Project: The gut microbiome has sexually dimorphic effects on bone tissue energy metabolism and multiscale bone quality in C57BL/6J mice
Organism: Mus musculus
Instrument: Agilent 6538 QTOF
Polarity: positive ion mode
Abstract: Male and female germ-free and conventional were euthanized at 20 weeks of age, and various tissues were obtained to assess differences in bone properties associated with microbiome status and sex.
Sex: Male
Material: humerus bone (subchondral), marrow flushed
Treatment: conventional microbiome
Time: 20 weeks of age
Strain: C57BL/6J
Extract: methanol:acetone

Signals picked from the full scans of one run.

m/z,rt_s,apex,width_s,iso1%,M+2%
158.972,1048,2.3e3,40,-,-
130.155,1048,1.6e3,67,-,-
248.893,1048,1.4e3,20,-,-
138.961,1048,1.3e3,22,-,-
266.954,1048,1.2e3,14,-,-
208.906,1048,1.2e3,16,-,-
288.918,1048,9.8e2,12,-,-
111.965,1049,1.2e3,11,-,-
120.078,1049,1.2e3,30,-,-
258.247,1049,1.1e3,10,-,-
114.914,1050,1.5e3,34,-,-
120.952,1050,1.2e3,16,-,-
1543.939,1050,7.7e2,15,-,-
217.097,1052,3.6e3,35,-,-
305.154,1052,1.3e3,22,-,-
226.901,1053,1.9e3,42,-,-
148.906,1053,1.3e3,7,-,-
191.938,1053,1.2e3,11,-,-
178.024,1055,1.9e3,60,-,-
320.893,1055,9.4e2,15,-,-
150.123,1056,1.7e3,25,-,-
342.231,1056,9.7e2,16,-,-
160.176,1057,1.6e3,31,-,-
105.011,1057,1.3e3,10,-,-
110.067,1057,1.2e3,30,-,-
305.239,1057,1.0e3,12,-,-
218.915,1059,1.3e3,18,-,-
147.028,1061,3.7e3,60,-,-
285.271,1061,2.7e3,41,-,-
220.932,1061,2.4e3,33,-,-
130.978,1061,1.7e3,12,-,-
112.987,1061,1.4e3,18,-,-
301.134,1063,1.7e3,20,-,-
141.933,1063,1.2e3,7,-,-
1221.974,1064,2.2e3,155,-,-
193.991,1064,1.7e3,57,-,-
149.042,1064,1.6e3,8,-,-
164.925,1064,1.1e3,14,-,-
149.901,1064,8.7e2,12,-,-
142.970,1065,3.0e3,20,-,-
193.923,1065,1.3e3,20,-,-
126.062,1065,1.3e3,37,-,-
107.006,1068,3.1e3,177,-,-
130.155,1068,1.2e3,34,-,-
105.008,1068,1.1e3,40,-,-
231.249,1068,1.1e3,15,-,-
105.940,1071,1.7e3,45,-,-
110.056,1071,1.4e3,33,-,-
288.918,1071,1.1e3,12,-,-
214.910,1074,3.2e3,10,-,-
143.995,1074,1.7e3,38,-,-
178.903,1074,9.1e2,5,-,-
133.004,1076,1.4e3,33,-,-
226.901,1078,2.0e3,15,-,-
243.936,1078,1.6e3,18,-,-
132.099,1078,1.2e3,14,-,-
123.135,1079,8.4e2,15,-,-
137.102,1080,1.9e3,25,-,-
121.968,1080,1.2e3,23,-,-
130.982,1082,1.5e3,11,-,-
266.954,1082,1.5e3,11,-,-
218.915,1082,1.0e3,15,-,-
124.959,1083,3.8e3,5,-,-
142.974,1083,2.9e3,8,-,-
150.123,1083,1.3e3,14,-,-
126.062,1084,1.5e3,10,-,-
110.956,1086,2.3e3,12,-,-
126.965,1086,1.6e3,12,-,-
248.893,1086,1.3e3,31,-,-
290.938,1086,1.2e3,15,-,-
142.958,1086,1.1e3,10,-,-
301.134,1087,1.9e3,11,-,-
276.886,1087,1.4e3,35,-,-
172.856,1087,1.4e3,14,-,-
120.949,1089,2.0e3,25,-,-
245.095,1089,1.5e3,29,-,-
138.097,1090,3.0e3,7,-,-
114.951,1091,3.8e3,8,-,-
149.042,1091,1.8e3,15,-,-
425.210,1091,1.1e3,12,-,-
305.239,1091,1.1e3,27,-,-
123.054,1093,2.9e3,89,-,-
175.915,1093,1.6e3,15,-,-
150.929,1093,1.5e3,18,-,-
220.932,1093,1.4e3,8,-,-
193.972,1093,1.3e3,16,-,-
193.928,1093,1.3e3,23,-,-
243.936,1094,1.8e3,10,-,-
231.905,1094,1.8e3,14,-,-
1543.932,1094,1.4e3,31,-,-
217.103,1095,3.7e3,7,-,-
111.965,1095,1.7e3,7,-,-
1521.952,1095,1.2e3,18,-,-
266.954,1095,1.1e3,12,-,-
138.101,1097,3.0e3,7,-,-
126.997,1097,1.8e3,75,-,-
100.074,1097,1.6e3,11,-,-
120.903,1099,1.5e3,33,-,-
204.889,1099,1.5e3,27,-,-
150.912,1099,1.3e3,15,-,-
158.972,1101,2.5e3,12,-,-
301.140,1101,1.4e3,11,-,-
102.127,1101,1.3e3,19,-,-
353.263,1102,2.2e3,11,-,-
230.884,1104,4.8e3,154,-,-
111.943,1104,1.8e3,38,-,-
138.961,1104,1.7e3,20,-,-
112.987,1104,1.5e3,31,-,-
153.000,1104,9.6e2,12,-,-
217.097,1105,3.9e3,11,-,-
138.097,1105,2.3e3,19,-,-
198.905,1105,1.6e3,11,-,-
116.958,1105,1.6e3,44,-,-
110.067,1105,1.4e3,46,-,-
108.077,1106,1.7e3,15,-,-
210.901,1106,1.1e3,7,-,-
240.953,1108,2.7e3,57,-,-
425.210,1109,1.6e3,16,-,-
158.959,1110,2.0e3,23,-,-
270.912,1110,1.7e3,193,-,-
111.965,1110,1.5e3,11,-,-
105.940,1110,1.4e3,20,-,-
149.935,1110,1.3e3,20,-,-
115.975,1112,4.6e3,153,-,-
102.951,1112,2.1e3,60,-,-
134.940,1112,1.7e3,35,-,-
132.099,1112,1.2e3,15,-,-
192.937,1113,5.7e3,146,-,-
100.939,1113,4.6e3,11,-,-
285.276,1113,2.1e3,31,-,-
134.891,1113,1.9e3,41,-,-
110.956,1114,2.5e3,20,-,-
176.986,1114,1.4e3,33,-,-
305.154,1114,1.4e3,41,-,-
133.008,1114,1.3e3,14,-,-
153.000,1114,1.3e3,14,-,-
208.906,1116,1.9e3,49,-,-
353.263,1116,1.8e3,15,-,-
142.954,1117,1.3e3,12,-,-
198.909,1117,1.1e3,15,-,-
158.946,1119,3.0e3,42,-,-
116.992,1119,2.7e3,140,-,-
124.012,1119,2.6e3,249,-,-
145.925,1119,1.5e3,16,-,-
121.968,1119,1.4e3,22,-,-
106.062,1120,1.3e3,29,-,-
193.991,1121,1.8e3,40,-,-
342.231,1121,1.0e3,14,-,-
134.988,1123,2.1e3,89,-,-
126.965,1123,1.8e3,16,-,-
220.932,1123,1.6e3,12,-,-
130.155,1123,1.6e3,18,-,-
1521.953,1123,9.4e2,11,-,-
111.943,1124,2.2e3,20,-,-
381.291,1124,1.9e3,116,-,-
305.239,1124,1.6e3,26,-,-
130.962,1124,1.2e3,18,-,-
166.936,1125,3.7e3,176,-,-
110.005,1125,3.6e3,170,-,-
193.923,1125,1.6e3,48,-,-
105.008,1125,1.4e3,20,-,-
114.985,1127,1.2e3,12,-,-
143.991,1127,1.1e3,8,-,-
149.901,1128,1.5e3,79,-,-
425.210,1128,1.3e3,19,-,-
231.249,1128,9.4e2,12,-,-
195.909,1129,3.1e3,42,-,-
201.883,1129,2.2e3,120,-,-
102.123,1129,1.7e3,14,-,-
113.939,1129,1.7e3,10,-,-
226.901,1131,1.7e3,27,-,-
158.972,1132,3.1e3,27,-,-
164.992,1132,2.7e3,87,-,-
150.912,1132,2.3e3,71,-,-
152.901,1132,1.8e3,56,-,-
120.952,1132,1.6e3,16,-,-
110.941,1134,5.6e3,136,-,-
243.936,1134,1.8e3,56,-,-
113.935,1134,1.1e3,10,-,-
110.956,1135,3.1e3,33,-,-
191.938,1135,2.3e3,72,-,-
158.959,1135,2.2e3,31,-,-
110.970,1135,2.0e3,106,-,-
143.995,1135,1.2e3,8,-,-
176.986,1135,1.1e3,15,-,-
137.962,1136,2.8e3,117,-,-
246.857,1136,2.8e3,89,-,-
134.887,1136,1.7e3,10,-,-
142.954,1136,1.6e3,8,-,-
204.884,1136,1.5e3,23,-,-
193.928,1136,1.5e3,8,-,-
138.961,1136,1.3e3,12,-,-
217.097,1138,3.8e3,33,-,-
1559.907,1138,1.4e3,358,-,-
220.927,1138,1.4e3,5,-,-
102.951,1139,2.4e3,8,-,-
132.063,1139,1.9e3,129,-,-
130.962,1140,1.2e3,22,-,-
218.915,1140,9.9e2,12,-,-
161.981,1142,1.4e3,10,-,-
226.906,1142,1.3e3,22,-,-
142.974,1143,3.3e3,60,-,-
118.907,1143,3.2e3,144,-,-
130.982,1143,2.4e3,35,-,-
193.923,1143,1.5e3,10,-,-
133.908,1143,1.3e3,12,-,-
122.946,1144,6.3e3,260,-,-
214.915,1144,3.4e3,16,-,-
178.024,1144,1.9e3,86,-,-
126.062,1144,1.3e3,14,-,-
109.987,1146,3.0e3,208,-,-
108.077,1146,1.1e3,12,-,-
108.957,1147,3.9e3,237,-,-
132.899,1147,3.6e3,150,-,-
102.951,1147,2.2e3,11,-,-
198.909,1147,1.7e3,25,-,-
181.981,1148,6.7e3,256,-,-
133.924,1148,3.4e3,76,-,-
113.939,1148,1.4e3,18,-,-
178.903,1148,1.1e3,12,-,-
128.948,1150,3.9e3,101,-,-
126.124,1150,2.3e3,56,-,-
301.134,1150,1.7e3,61,-,-
152.901,1150,1.4e3,8,-,-
153.000,1150,1.3e3,11,-,-
111.940,1151,3.0e3,57,-,-
125.984,1151,2.1e3,102,-,-
126.965,1151,2.1e3,18,-,-
226.901,1151,1.6e3,30,-,-
121.968,1151,1.5e3,22,-,-
137.102,1151,1.2e3,14,-,-
123.054,1153,3.6e3,31,-,-
1543.934,1153,1.3e3,27,-,-
106.062,1153,1.0e3,14,-,-
126.961,1154,2.3e3,27,-,-
175.915,1154,1.8e3,79,-,-
138.994,1155,3.2e3,185,-,-
111.943,1155,1.9e3,18,-,-
1521.951,1155,1.3e3,95,-,-
218.931,1155,1.0e3,14,-,-
1259.929,1157,1.9e3,166,-,-
193.991,1157,1.9e3,42,-,-
191.938,1157,1.7e3,8,-,-
114.985,1157,1.5e3,16,-,-
162.903,1157,1.1e3,12,-,-
132.936,1158,2.4e3,128,-,-
220.932,1158,2.4e3,23,-,-
120.949,1158,1.8e3,18,-,-
123.027,1158,1.7e3,59,-,-
193.972,1158,1.4e3,14,-,-
305.154,1158,1.3e3,11,-,-
118.991,1158,1.3e3,14,-,-
172.856,1159,1.8e3,22,-,-
110.067,1159,1.7e3,46,-,-
245.095,1159,1.2e3,29,-,-
208.906,1161,2.1e3,78,-,-
130.155,1161,1.6e3,15,-,-
136.057,1162,3.6e3,108,-,-
126.965,1162,1.8e3,7,-,-
134.887,1162,1.7e3,10,-,-
136.996,1163,6.2e3,242,-,-
149.042,1163,2.0e3,46,-,-
134.891,1163,1.9e3,50,-,-
120.968,1165,7.1e3,14,-,-
158.972,1165,3.7e3,18,-,-
214.910,1165,3.6e3,12,-,-
305.239,1165,1.6e3,44,-,-
111.965,1165,1.4e3,11,-,-
132.099,1165,1.3e3,14,-,-
102.937,1166,4.3e3,169,-,-
142.958,1166,1.4e3,27,-,-
191.938,1168,2.0e3,61,-,-
126.062,1168,1.2e3,10,-,-
114.985,1168,9.1e2,15,-,-
217.097,1169,4.0e3,12,-,-
142.970,1169,2.5e3,33,-,-
138.961,1169,1.5e3,40,-,-
123.027,1169,1.3e3,27,-,-
204.884,1170,1.4e3,19,-,-
152.901,1172,1.7e3,29,-,-
137.958,1173,3.3e3,16,-,-
133.008,1173,1.8e3,15,-,-
126.997,1173,1.6e3,22,-,-
105.008,1173,1.3e3,12,-,-
245.106,1173,1.3e3,12,-,-
305.148,1173,1.2e3,22,-,-
116.947,1173,1.2e3,20,-,-
150.929,1174,2.0e3,31,-,-
425.210,1174,1.7e3,93,-,-
112.987,1174,1.5e3,22,-,-
167.913,1174,1.1e3,15,-,-
142.974,1176,2.6e3,25,-,-
285.276,1176,1.8e3,15,-,-
120.949,1176,1.8e3,8,-,-
220.932,1176,1.7e3,10,-,-
297.164,1176,1.3e3,14,-,-
294.890,1177,1.1e3,8,-,-
162.912,1177,9.3e2,14,-,-
116.973,1178,4.5e3,132,-,-
285.271,1178,2.3e3,102,-,-
176.986,1178,1.7e3,25,-,-
381.291,1178,1.6e3,35,-,-
133.908,1180,1.9e3,11,-,-
177.950,1180,1.4e3,22,-,-
114.914,1180,1.2e3,10,-,-
267.113,1180,9.4e2,7,-,-
266.954,1181,1.3e3,19,-,-
105.940,1181,1.3e3,11,-,-
217.103,1183,4.1e3,16,-,-
111.011,1183,1.3e3,10,-,-
143.995,1183,1.2e3,46,-,-
198.909,1184,1.1e3,7,-,-
173.076,1184,1.0e3,10,-,-
117.931,1185,4.0e3,154,-,-
147.087,1185,2.1e3,61,-,-
150.908,1185,1.9e3,20,-,-
153.000,1185,1.0e3,12,-,-
114.955,1187,4.7e3,99,-,-
214.915,1187,3.3e3,23,-,-
102.951,1187,1.9e3,11,-,-
130.982,1188,2.4e3,23,-,-
134.940,1188,2.1e3,90,-,-
156.957,1189,1.8e3,23,-,-
305.239,1189,1.2e3,27,-,-
193.923,1192,1.9e3,49,-,-
138.097,1192,1.8e3,52,-,-
214.910,1193,3.2e3,16,-,-
148.906,1193,1.4e3,22,-,-
176.926,1195,6.0e3,161,-,-
297.164,1195,1.3e3,16,-,-
121.968,1196,1.7e3,57,-,-
111.965,1198,1.6e3,33,-,-
114.951,1199,3.7e3,16,-,-
137.962,1199,2.5e3,91,-,-
294.896,1199,1.4e3,44,-,-
146.077,1199,1.2e3,10,-,-
138.961,1200,1.5e3,12,-,-
1543.932,1200,1.3e3,50,-,-
120.964,1202,7.1e3,67,-,-
126.997,1202,2.0e3,72,-,-
111.011,1202,1.8e3,16,-,-
243.936,1202,1.5e3,30,-,-
176.982,1202,1.5e3,18,-,-
150.912,1203,1.9e3,67,-,-
105.008,1203,1.3e3,27,-,-
231.905,1206,1.5e3,12,-,-
248.893,1206,1.3e3,31,-,-
102.951,1208,1.9e3,18,-,-
285.271,1210,2.3e3,18,-,-
149.042,1210,1.8e3,34,-,-
126.961,1210,1.4e3,10,-,-
285.276,1211,2.0e3,18,-,-
110.974,1211,1.8e3,8,-,-
161.981,1211,1.7e3,18,-,-
297.164,1214,1.1e3,12,-,-
196.962,1214,8.1e2,12,-,-
214.915,1215,3.3e3,68,-,-
123.054,1215,3.0e3,119,-,-
167.913,1215,1.4e3,16,-,-
143.995,1215,1.3e3,10,-,-
369.345,1215,9.6e2,12,-,-
1221.975,1217,2.0e3,170,-,-
111.943,1217,1.5e3,10,-,-
164.916,1217,1.2e3,12,-,-
132.099,1218,1.7e3,38,-,-
126.062,1219,1.5e3,8,-,-
132.063,1221,1.9e3,84,-,-
178.024,1221,1.9e3,64,-,-
126.965,1221,1.4e3,10,-,-
145.925,1222,1.8e3,53,-,-
208.906,1222,1.6e3,44,-,-
226.901,1222,1.4e3,22,-,-
133.908,1223,1.6e3,56,-,-
231.905,1223,1.0e3,5,-,-
172.856,1223,8.9e2,8,-,-
114.985,1223,8.3e2,10,-,-
142.970,1225,2.0e3,8,-,-
142.974,1226,2.9e3,30,-,-
215.083,1226,1.6e3,11,-,-
118.907,1228,2.0e3,7,-,-
220.932,1228,1.9e3,61,-,-
112.987,1228,1.8e3,50,-,-
100.074,1228,1.4e3,63,-,-
158.972,1229,3.0e3,64,-,-
139.002,1229,1.5e3,16,-,-
133.008,1229,9.9e2,8,-,-
100.939,1230,5.5e3,12,-,-
134.891,1230,1.8e3,38,-,-
150.929,1230,1.8e3,65,-,-
294.896,1232,1.6e3,20,-,-
138.961,1232,1.3e3,48,-,-
369.345,1232,7.8e2,15,-,-
153.000,1233,1.9e3,75,-,-
113.935,1233,1.3e3,20,-,-
110.067,1233,1.2e3,20,-,-
130.155,1234,1.5e3,34,-,-
110.056,1234,1.5e3,57,-,-
116.928,1236,4.8e3,48,-,-
226.901,1236,1.6e3,20,-,-
125.984,1236,1.6e3,41,-,-
